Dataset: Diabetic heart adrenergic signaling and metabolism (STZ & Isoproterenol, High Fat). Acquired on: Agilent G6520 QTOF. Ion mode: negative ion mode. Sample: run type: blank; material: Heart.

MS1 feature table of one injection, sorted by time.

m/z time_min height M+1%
210.920 26.54 2.3e3 -
233.912 26.57 4.2e3 -
543.942 26.59 3.9e3 -
416.251 26.59 1.5e3 -
214.903 26.62 2.2e3 -
407.263 26.64 2.1e3 -
699.359 26.64 1.6e3 55
607.357 26.66 1.5e3 -
208.923 26.67 4.9e3 -
601.302 26.67 2.6e3 44
365.251 26.67 1.6e3 -
489.265 26.67 1.5e3 -
673.340 26.67 1.5e3 -
461.261 26.69 1.8e3 -
442.000 26.71 1.8e3 -
194.898 26.72 3.0e3 -
487.265 26.72 2.1e3 -
433.278 26.74 4.4e3 -
309.088 26.74 1.5e3 -
116.955 26.76 1.8e3 -
290.045 26.77 1.5e3 -
157.114 26.79 2.6e3 -
679.193 26.82 1.5e3 -
445.306 26.86 1.5e3 -
399.035 26.92 2.2e3 28
425.346 26.92 1.5e3 -
171.129 26.94 2.8e3 -
447.324 26.94 2.4e3 -
280.969 26.94 1.5e3 -
449.344 26.96 5.6e3 -
248.961 26.96 5.5e3 -
330.964 26.96 1.9e3 -
445.300 26.96 1.5e3 -
495.384 26.97 2.6e3 -
493.368 27.01 2.9e3 -
501.374 27.02 4.6e3 32
380.960 27.02 3.3e3 -
523.414 27.02 3.1e3 -
450.343 27.02 2.1e3 -
522.403 27.04 2.3e3 -
